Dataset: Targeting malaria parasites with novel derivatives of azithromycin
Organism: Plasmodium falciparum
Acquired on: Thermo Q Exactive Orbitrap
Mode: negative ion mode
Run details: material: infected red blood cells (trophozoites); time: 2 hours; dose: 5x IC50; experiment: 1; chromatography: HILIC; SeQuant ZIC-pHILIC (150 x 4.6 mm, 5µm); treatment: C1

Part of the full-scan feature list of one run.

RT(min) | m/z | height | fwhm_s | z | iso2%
15.71 | 277.924 | 9.7e4 | 15 | - | -
15.71 | 421.844 | 4.8e4 | 15 | - | -
15.71 | 144.028 | 4.3e4 | 15 | - | -
15.71 | 342.948 | 3.5e4 | 8 | - | -
15.72 | 357.142 | 1.4e5 | 16 | 1 | -
15.72 | 399.862 | 7.3e4 | 15 | - | -
15.72 | 160.002 | 5.4e4 | 11 | - | -
15.72 | 282.888 | 4.3e4 | 28 | - | -
15.74 | 154.916 | 1.6e5 | 22 | - | -
15.74 | 315.880 | 1.3e5 | 14 | - | -
15.74 | 276.854 | 1.2e5 | 25 | - | -
15.74 | 320.844 | 1.1e5 | 11 | - | -
15.74 | 238.859 | 7.0e4 | 14 | - | -
15.74 | 342.826 | 6.6e4 | 28 | - | -
15.74 | 298.862 | 5.5e4 | 11 | - | -
15.74 | 355.872 | 5.4e4 | 14 | - | -
15.74 | 172.926 | 4.2e4 | 12 | - | -
15.74 | 437.818 | 3.7e4 | 12 | - | -
15.74 | 317.878 | 3.5e4 | 12 | - | -
15.75 | 198.905 | 1.4e5 | 18 | - | -
15.75 | 203.992 | 1.0e5 | 12 | - | -
15.75 | 260.906 | 8.3e4 | 18 | - | -
15.75 | 241.089 | 8.1e4 | 20 | - | -
15.75 | 358.800 | 6.8e4 | 9 | - | -
15.75 | 420.800 | 5.9e4 | 9 | - | -
15.75 | 330.204 | 4.6e4 | 15 | - | -
15.75 | 415.836 | 4.5e4 | 12 | - | -
15.75 | 539.104 | 4.0e4 | 13 | - | -
15.75 | 283.161 | 3.6e4 | 9 | - | -
15.77 | 216.916 | 8.5e4 | 16 | - | -
15.77 | 224.166 | 7.3e4 | 41 | - | -
15.77 | 336.818 | 7.1e4 | 9 | - | -
15.77 | 521.140 | 6.3e4 | 12 | - | -
15.79 | 103.004 | 1.1e5 | 37 | - | -
15.79 | 162.948 | 8.4e4 | 29 | - | -
15.79 | 139.976 | 7.1e4 | 17 | - | -
15.79 | 335.883 | 6.9e4 | 6 | - | -
15.79 | 296.857 | 5.0e4 | 7 | - | -
15.80 | 372.794 | 5.8e4 | 5 | - | -
15.80 | 356.820 | 5.6e4 | 6 | - | -
15.80 | 312.831 | 5.4e4 | 5 | - | -
15.80 | 288.157 | 5.4e4 | 65 | - | -
15.80 | 351.857 | 4.8e4 | 7 | - | -
15.80 | 276.084 | 4.3e4 | 14 | - | -
15.80 | 313.901 | 4.1e4 | 5 | - | -
15.80 | 258.862 | 3.5e4 | 6 | - | -
15.82 | 282.157 | 2.4e5 | 18 | - | -
15.82 | 174.918 | 2.3e5 | 7 | - | -
15.82 | 256.864 | 1.9e5 | 7 | - | -
15.82 | 272.838 | 1.8e5 | 6 | - | -
15.82 | 292.841 | 1.8e5 | 5 | - | -
15.82 | 275.945 | 1.5e5 | 7 | - | -
15.82 | 234.882 | 7.9e4 | 8 | - | -
15.82 | 240.890 | 7.0e4 | 6 | - | -
15.82 | 260.089 | 6.4e4 | 16 | - | -
15.82 | 411.878 | 5.6e4 | 5 | - | -
15.82 | 276.867 | 5.5e4 | 5 | - | -
15.82 | 259.971 | 5.2e4 | 8 | - | -
15.82 | 395.904 | 4.4e4 | 4 | - | -
15.82 | 158.944 | 4.3e4 | 6 | - | -
15.82 | 348.807 | 4.1e4 | 4 | - | -
15.82 | 192.890 | 4.1e4 | 6 | - | -
15.82 | 297.927 | 4.0e4 | 8 | - | -
15.82 | 274.836 | 4.0e4 | 6 | - | -
15.82 | 433.861 | 3.9e4 | 4 | - | -
15.82 | 408.769 | 3.8e4 | 4 | - | -
15.82 | 392.796 | 3.7e4 | 5 | - | -
15.82 | 218.908 | 3.4e4 | 6 | - | -
15.84 | 252.848 | 2.7e5 | 8 | - | -
15.84 | 233.078 | 2.6e5 | 8 | 1 | -
15.84 | 229.012 | 2.0e5 | 17 | - | -
15.84 | 236.874 | 1.8e5 | 7 | - | -
15.84 | 174.947 | 1.6e5 | 15 | - | -
15.84 | 308.815 | 1.5e5 | 6 | - | -
15.84 | 390.818 | 1.0e5 | 5 | - | -
15.84 | 373.922 | 8.3e4 | 6 | - | -
15.84 | 526.751 | 7.9e4 | 4 | - | -
15.84 | 149.009 | 7.8e4 | 9 | - | -
15.84 | 270.859 | 7.1e4 | 6 | - | -
15.84 | 254.885 | 6.9e4 | 5 | - | -
15.84 | 133.014 | 6.3e4 | 33 | - | -
15.84 | 428.774 | 5.8e4 | 5 | - | -
15.84 | 202.013 | 5.0e4 | 4 | - | -
15.84 | 662.681 | 4.8e4 | 4 | - | -
15.84 | 254.846 | 4.6e4 | 5 | - | -
15.84 | 252.039 | 4.6e4 | 4 | - | -
15.84 | 374.843 | 4.2e4 | 5 | - | -
15.84 | 509.854 | 4.0e4 | 4 | - | -
15.84 | 646.707 | 3.7e4 | 4 | - | -
15.84 | 412.800 | 3.5e4 | 5 | - | -
15.85 | 237.989 | 2.8e5 | 15 | - | -
15.85 | 368.835 | 2.6e5 | 10 | - | -
15.85 | 352.862 | 2.0e5 | 8 | - | -
15.85 | 504.768 | 1.3e5 | 5 | - | -
15.85 | 488.795 | 1.3e5 | 5 | - | -
15.85 | 406.791 | 1.1e5 | 5 | - | -
15.85 | 624.728 | 9.8e4 | 4 | - | -
15.85 | 722.704 | 8.1e4 | 4 | - | -
15.85 | 640.701 | 7.2e4 | 4 | - | -
15.85 | 608.753 | 5.4e4 | 4 | - | -
15.85 | 471.898 | 5.1e4 | 6 | - | -
15.85 | 760.660 | 5.0e4 | 4 | - | -
15.85 | 472.820 | 4.9e4 | 3 | - | -
15.85 | 542.724 | 4.4e4 | 4 | - | -
15.85 | 705.808 | 4.3e4 | 5 | - | -
15.85 | 706.727 | 4.1e4 | 4 | - | -
15.85 | 380.134 | 3.9e4 | 7 | - | -
15.85 | 510.776 | 3.8e4 | 4 | - | -
15.87 | 466.812 | 3.0e5 | 8 | - | -
15.87 | 450.838 | 1.8e5 | 7 | - | -
15.87 | 700.722 | 1.7e5 | 6 | - | -
15.87 | 684.746 | 1.5e5 | 6 | - | -
15.87 | 586.771 | 1.4e5 | 6 | - | -
15.87 | 602.744 | 1.3e5 | 6 | - | -
15.87 | 738.678 | 9.4e4 | 3 | - | -
15.87 | 820.681 | 5.6e4 | 4 | - | -
15.87 | 569.875 | 4.9e4 | 4 | - | -
15.87 | 570.797 | 4.9e4 | 5 | - | -
15.87 | 668.773 | 4.8e4 | 4 | - | -
15.87 | 370.834 | 4.6e4 | 6 | - | -
15.87 | 336.887 | 3.7e4 | 8 | - | -
15.89 | 548.815 | 2.0e5 | 8 | - | -
15.89 | 196.895 | 1.8e5 | 13 | - | -
15.89 | 322.045 | 1.6e5 | 13 | - | -
15.89 | 798.699 | 1.3e5 | 7 | - | -
15.89 | 782.721 | 9.8e4 | 5 | - | -
15.89 | 667.854 | 5.4e4 | 5 | - | -
15.89 | 654.778 | 5.2e4 | 4 | - | -
15.89 | 468.811 | 4.4e4 | 6 | - | -
15.89 | 702.720 | 4.4e4 | 4 | - | -
15.89 | 766.750 | 3.7e4 | 4 | - | -
15.89 | 765.829 | 3.6e4 | 4 | - | -
15.90 | 646.791 | 2.2e5 | 10 | - | -
15.90 | 326.989 | 1.3e5 | 7 | - | -
15.90 | 741.766 | 1.0e5 | 7 | - | -
15.90 | 842.746 | 9.6e4 | 4 | - | -
15.90 | 664.766 | 8.0e4 | 5 | - | -
15.90 | 896.675 | 7.1e4 | 5 | - | -
15.90 | 170.997 | 7.0e4 | 8 | - | -
15.90 | 566.788 | 6.2e4 | 10 | - | -
15.90 | 629.897 | 5.6e4 | 4 | - | -
15.90 | 433.943 | 5.1e4 | 5 | - | -
15.90 | 550.779 | 4.9e4 | 7 | - | -
15.90 | 635.801 | 4.8e4 | 4 | - | -
15.90 | 193.953 | 3.9e4 | 4 | - | -
15.90 | 171.139 | 3.4e4 | 17 | - | -
15.90 | 800.698 | 3.4e4 | 4 | - | -
15.92 | 744.768 | 1.7e5 | 7 | - | -
15.92 | 858.720 | 1.6e5 | 7 | - | -
15.92 | 692.777 | 1.4e5 | 6 | - | -
15.92 | 733.777 | 1.3e5 | 4 | - | -
15.92 | 956.697 | 1.1e5 | 5 | - | -
15.92 | 790.754 | 9.8e4 | 10 | - | -
15.92 | 581.162 | 9.4e4 | 10 | 1 | -
15.92 | 643.789 | 8.4e4 | 7 | - | -
15.92 | 531.920 | 7.4e4 | 12 | - | -
15.92 | 937.718 | 7.0e4 | 5 | - | -
15.92 | 432.857 | 6.7e4 | 6 | - | -
15.92 | 281.249 | 5.9e4 | 90 | - | -
15.92 | 762.743 | 5.5e4 | 4 | - | -
15.93 | 673.800 | 2.0e5 | 5 | - | -
15.93 | 236.105 | 7.8e4 | 5 | - | -
15.93 | 648.754 | 5.1e4 | 8 | - | -
15.95 | 839.741 | 1.4e5 | 5 | - | -
15.95 | 97.974 | 8.3e4 | 19 | - | -
15.95 | 665.813 | 8.0e4 | 8 | - | -
15.95 | 888.731 | 7.5e4 | 5 | - | -
15.97 | 236.903 | 1.2e5 | 14 | - | -
15.97 | 406.034 | 8.6e4 | 8 | - | -
15.98 | 706.814 | 1.7e5 | 12 | - | -
15.98 | 136.962 | 1.5e5 | 17 | - | -
15.98 | 1095.715 | 1.4e5 | 4 | - | -
15.98 | 523.999 | 1.1e5 | 9 | - | -
15.98 | 550.309 | 1.1e5 | 11 | - | -
15.98 | 277.992 | 1.1e5 | 11 | - | -
16.00 | 967.727 | 2.0e5 | 14 | - | -
16.00 | 198.918 | 1.8e5 | 10 | - | -
16.00 | 997.737 | 1.5e5 | 4 | - | -
16.00 | 92.067 | 4.0e4 | 6 | - | -
16.01 | 194.908 | 2.0e5 | 7 | - | -
16.01 | 938.286 | 1.9e5 | 9 | - | -
16.01 | 254.913 | 1.7e5 | 28 | - | -
16.01 | 176.904 | 6.9e4 | 7 | - | -
16.01 | 318.060 | 6.8e4 | 12 | - | -
16.03 | 158.025 | 2.6e5 | 12 | - | -
16.03 | 528.833 | 2.6e5 | 19 | - | -
16.03 | 775.474 | 2.0e5 | 21 | 1 | -
16.03 | 978.761 | 1.6e5 | 8 | - | -
16.05 | 840.309 | 2.9e5 | 10 | - | -
16.05 | 899.764 | 2.8e5 | 10 | - | -
16.05 | 889.298 | 2.5e5 | 6 | - | -
16.05 | 308.057 | 2.3e5 | 17 | - | -
16.05 | 987.275 | 2.0e5 | 5 | - | -
16.05 | 1016.716 | 1.6e5 | 17 | - | -
16.05 | 454.976 | 1.4e5 | 10 | - | -
16.05 | 344.050 | 1.4e5 | 10 | - | -
16.05 | 513.011 | 1.4e5 | 6 | - | -
16.05 | 197.022 | 8.7e4 | 10 | - | -
16.05 | 105.936 | 4.2e4 | 12 | - | -
16.06 | 850.774 | 2.6e5 | 13 | - | -
16.06 | 626.811 | 2.3e5 | 18 | - | -
16.06 | 703.810 | 2.2e5 | 17 | - | -
16.06 | 948.750 | 2.0e5 | 8 | - | -
16.06 | 374.965 | 1.9e5 | 9 | - | -
16.06 | 588.859 | 1.8e5 | 12 | - | -
16.06 | 472.942 | 1.7e5 | 10 | - | -
16.06 | 1212.665 | 7.7e4 | 14 | - | -
16.06 | 583.072 | 6.2e4 | 10 | - | -
16.08 | 880.784 | 2.1e5 | 10 | - | -
16.08 | 1046.728 | 1.5e5 | 10 | - | -
16.08 | 724.788 | 1.3e5 | 20 | - | -
16.08 | 488.915 | 7.9e4 | 14 | - | -
16.09 | 246.073 | 2.1e5 | 6 | - | -
16.09 | 180.952 | 1.8e5 | 33 | - | -
16.09 | 176.915 | 1.3e5 | 12 | - | -
16.09 | 391.905 | 1.3e5 | 17 | - | -
16.09 | 394.059 | 7.0e4 | 10 | - | -
16.11 | 356.999 | 2.8e5 | 20 | - | -
16.11 | 869.753 | 2.6e5 | 13 | - | -
16.11 | 157.123 | 1.3e5 | 10 | - | -
16.11 | 237.091 | 1.2e5 | 15 | - | -
16.11 | 194.986 | 1.1e5 | 5 | - | -
16.11 | 432.856 | 5.8e4 | 11 | - | -
16.13 | 96.957 | 2.7e5 | 11 | - | -
16.13 | 742.333 | 1.9e5 | 13 | - | -
16.13 | 334.880 | 1.8e5 | 17 | - | -
16.13 | 292.979 | 1.6e5 | 13 | - | -
16.13 | 176.962 | 1.6e5 | 9 | - | -
16.13 | 292.879 | 1.6e5 | 11 | - | -
16.13 | 763.787 | 1.2e5 | 9 | - | -
16.13 | 804.791 | 5.6e4 | 9 | - | -
16.14 | 118.951 | 1.9e5 | 28 | - | -
16.14 | 733.778 | 8.8e4 | 12 | - | -
16.16 | 673.799 | 2.1e5 | 9 | - | -
16.16 | 96.982 | 2.0e5 | 11 | - | -
16.16 | 1114.689 | 1.4e5 | 5 | - | -
16.16 | 256.237 | 1.3e5 | 6 | - | -
16.16 | 776.477 | 1.1e5 | 3 | - | -
16.16 | 738.985 | 1.1e5 | 8 | - | -
16.16 | 292.986 | 1.1e5 | 5 | - | -
16.16 | 176.966 | 6.7e4 | 5 | - | -
16.17 | 543.030 | 2.2e5 | 12 | - | -
16.17 | 134.047 | 1.4e5 | 8 | - | -
16.17 | 723.787 | 1.2e5 | 7 | - | -
16.17 | 714.801 | 9.7e4 | 19 | - | -
16.19 | 888.729 | 1.6e5 | 8 | - | -
16.19 | 1054.673 | 1.4e5 | 6 | - | -
16.19 | 744.768 | 1.1e5 | 12 | - | -
16.19 | 842.746 | 9.3e4 | 10 | - | -
16.19 | 312.869 | 8.0e4 | 11 | - | -
16.19 | 178.916 | 7.9e4 | 28 | - | -
16.21 | 839.743 | 1.6e5 | 11 | - | -
16.21 | 397.130 | 1.2e5 | 17 | - | -
16.21 | 831.755 | 1.0e5 | 7 | - | -
16.21 | 473.190 | 6.8e4 | 13 | - | -
16.21 | 281.249 | 5.7e4 | 22 | - | -
16.22 | 956.696 | 1.8e5 | 10 | - | -
16.22 | 1005.681 | 1.1e5 | 7 | - | -
16.22 | 641.007 | 1.0e5 | 13 | - | -
16.24 | 858.721 | 2.6e5 | 15 | 1 | -
16.24 | 741.766 | 1.8e5 | 11 | 1 | -
16.24 | 219.062 | 1.3e5 | 13 | - | -
16.24 | 123.902 | 1.2e5 | 149 | - | -
16.24 | 937.718 | 1.1e5 | 10 | - | -
16.24 | 809.734 | 1.0e5 | 9 | - | -
16.24 | 907.710 | 9.6e4 | 7 | 1 | -
16.24 | 136.924 | 8.8e4 | 23 | - | -
16.24 | 635.802 | 5.3e4 | 11 | - | -
16.24 | 580.986 | 5.3e4 | 9 | - | -
16.25 | 692.778 | 1.7e5 | 9 | 1 | -
16.25 | 896.676 | 1.5e5 | 12 | - | -
16.25 | 643.789 | 1.3e5 | 12 | - | -
16.25 | 790.755 | 1.2e5 | 12 | - | -
16.25 | 198.925 | 1.0e5 | 38 | - | -
16.25 | 101.024 | 9.3e4 | 14 | - | -
16.25 | 594.800 | 8.6e4 | 6 | - | -
16.25 | 474.185 | 8.4e4 | 15 | - | -
16.25 | 926.687 | 7.9e4 | 5 | - | -
16.25 | 170.997 | 7.2e4 | 17 | - | -
16.25 | 752.755 | 7.2e4 | 4 | - | -
16.25 | 1122.632 | 6.7e4 | 5 | - | -
16.25 | 975.674 | 6.5e4 | 6 | - | -
16.25 | 899.720 | 6.4e4 | 4 | - | -
16.25 | 112.986 | 5.6e4 | 133 | - | -
16.25 | 350.825 | 4.8e4 | 18 | - | -
16.27 | 96.976 | 1.4e5 | 7 | - | -
16.27 | 613.778 | 1.1e5 | 12 | - | -
16.27 | 566.788 | 1.0e5 | 13 | - | -
16.27 | 850.731 | 4.6e4 | 7 | - | -
16.27 | 1043.638 | 4.4e4 | 5 | - | -
16.27 | 550.778 | 4.0e4 | 4 | - | -
16.29 | 711.757 | 1.5e5 | 10 | 1 | -
16.29 | 782.722 | 9.8e4 | 12 | - | -
16.29 | 779.724 | 8.4e4 | 9 | 1 | -
16.29 | 877.698 | 8.1e4 | 7 | - | -
16.29 | 994.654 | 7.3e4 | 14 | - | -
16.29 | 605.791 | 5.6e4 | 8 | - | -
16.29 | 945.661 | 5.1e4 | 7 | 1 | -
16.29 | 860.722 | 5.0e4 | 7 | - | -
16.30 | 828.711 | 7.5e4 | 7 | - | -
16.30 | 898.676 | 4.2e4 | 6 | - | -
16.30 | 242.991 | 4.1e4 | 9 | - | -
16.32 | 798.699 | 2.7e5 | 13 | - | -
16.32 | 730.734 | 9.3e4 | 11 | 1 | -
16.32 | 654.778 | 8.5e4 | 9 | - | -
16.32 | 468.811 | 8.2e4 | 21 | - | -
16.32 | 934.634 | 8.1e4 | 11 | - | -
16.32 | 800.698 | 6.7e4 | 12 | - | -
16.32 | 703.767 | 6.2e4 | 10 | - | -
16.32 | 98.967 | 5.0e4 | 88 | - | -
16.32 | 191.020 | 4.1e4 | 18 | - | -
16.32 | 918.663 | 3.9e4 | 10 | - | -
16.32 | 624.771 | 3.6e4 | 12 | - | -
16.33 | 352.861 | 1.4e5 | 24 | - | -
16.33 | 450.838 | 1.3e5 | 17 | - | -
16.33 | 684.745 | 1.3e5 | 14 | - | -
16.33 | 358.102 | 1.2e5 | 16 | - | -
16.33 | 586.771 | 1.1e5 | 16 | - | -
16.33 | 488.795 | 1.1e5 | 24 | - | -
16.33 | 632.756 | 9.6e4 | 7 | 1 | -
16.33 | 681.746 | 8.2e4 | 11 | 1 | -
16.33 | 553.757 | 6.7e4 | 15 | - | -
16.33 | 719.700 | 6.0e4 | 5 | - | -
16.33 | 673.755 | 5.7e4 | 9 | - | -
16.33 | 749.713 | 5.7e4 | 12 | - | -
16.33 | 1032.605 | 5.4e4 | 5 | - | -
16.33 | 838.654 | 5.2e4 | 11 | - | -
16.33 | 614.777 | 5.0e4 | 9 | - | -
16.33 | 848.690 | 4.7e4 | 6 | - | -
16.33 | 1013.629 | 4.5e4 | 6 | - | -
16.33 | 652.734 | 4.4e4 | 9 | - | -
16.33 | 556.802 | 4.2e4 | 6 | - | -
16.33 | 216.135 | 4.2e4 | 18 | - | -
16.33 | 768.691 | 3.5e4 | 10 | - | -
16.35 | 232.130 | 2.4e5 | 16 | - | -
16.35 | 738.679 | 2.3e5 | 14 | - | -
16.35 | 836.656 | 1.4e5 | 11 | - | -
16.35 | 387.010 | 1.3e5 | 12 | - | -
16.35 | 624.727 | 1.1e5 | 17 | - | -
16.35 | 583.767 | 9.0e4 | 12 | 1 | -
16.35 | 540.207 | 8.8e4 | 19 | - | -
16.35 | 740.678 | 7.6e4 | 14 | - | -
16.35 | 506.768 | 7.1e4 | 22 | - | -
16.35 | 741.720 | 5.1e4 | 5 | - | -
16.35 | 594.758 | 5.0e4 | 8 | 1 | -
16.35 | 818.678 | 4.4e4 | 6 | - | -
16.35 | 545.769 | 3.5e4 | 12 | - | -
16.37 | 500.236 | 1.2e5 | 15 | 1 | -
16.37 | 722.701 | 7.8e4 | 14 | - | -
16.37 | 820.678 | 6.7e4 | 8 | - | -
16.37 | 330.107 | 5.1e4 | 13 | - | -
16.37 | 534.779 | 5.0e4 | 12 | 1 | -
16.37 | 972.587 | 4.8e4 | 6 | - | -
16.37 | 575.780 | 3.9e4 | 11 | - | -
16.37 | 485.790 | 3.6e4 | 15 | - | -
16.37 | 866.667 | 3.6e4 | 10 | - | -
16.38 | 239.017 | 1.2e5 | 15 | - | -
16.38 | 360.141 | 8.7e4 | 14 | - | -
16.38 | 370.834 | 8.5e4 | 28 | - | -
16.38 | 242.115 | 6.9e4 | 14 | - | -
16.38 | 496.781 | 5.3e4 | 12 | 1 | -
16.38 | 708.668 | 3.7e4 | 10 | - | -
16.40 | 604.744 | 8.3e4 | 18 | - | -
16.40 | 874.611 | 7.6e4 | 13 | - | -
16.40 | 230.991 | 6.8e4 | 11 | - | -
16.40 | 651.735 | 6.4e4 | 11 | - | -
16.40 | 613.736 | 4.5e4 | 10 | 1 | -
16.40 | 298.081 | 4.3e4 | 12 | - | -
16.40 | 603.746 | 3.8e4 | 14 | - | -
16.40 | 302.147 | 3.5e4 | 7 | - | -
16.40 | 936.634 | 3.4e4 | 10 | - | -
16.40 | 689.690 | 3.4e4 | 10 | - | -
16.42 | 640.701 | 2.7e5 | 18 | - | -
16.42 | 642.700 | 9.1e4 | 16 | - | -
16.42 | 778.634 | 5.7e4 | 13 | - | -
16.42 | 643.746 | 3.9e4 | 10 | - | -
16.43 | 573.734 | 4.1e4 | 11 | - | -
16.43 | 583.725 | 3.7e4 | 12 | - | -
16.43 | 252.039 | 3.6e4 | 10 | - | -
16.45 | 776.634 | 1.3e5 | 15 | - | -
16.45 | 760.659 | 7.2e4 | 14 | - | -
16.45 | 544.723 | 6.9e4 | 20 | - | -
16.45 | 149.009 | 5.9e4 | 19 | - | -
16.45 | 621.723 | 5.4e4 | 14 | 1 | -
16.45 | 290.037 | 3.9e4 | 14 | - | -
16.47 | 670.713 | 5.0e4 | 12 | - | -
16.47 | 408.791 | 4.8e4 | 25 | - | -
16.47 | 455.780 | 4.2e4 | 15 | - | -
16.47 | 798.617 | 3.9e4 | 18 | - | -
16.47 | 446.748 | 3.8e4 | 20 | - | -
16.48 | 678.658 | 1.7e5 | 21 | - | -
16.48 | 270.859 | 1.5e5 | 32 | - | -
16.48 | 716.614 | 1.1e5 | 22 | - | -
16.48 | 103.004 | 1.1e5 | 45 | - | -
16.48 | 390.818 | 9.8e4 | 27 | - | -
16.48 | 526.751 | 9.8e4 | 23 | - | -
16.48 | 254.846 | 6.8e4 | 38 | - | -
16.48 | 572.735 | 6.3e4 | 13 | - | -
16.48 | 814.589 | 6.0e4 | 14 | - | -
16.48 | 515.759 | 5.1e4 | 13 | 1 | -
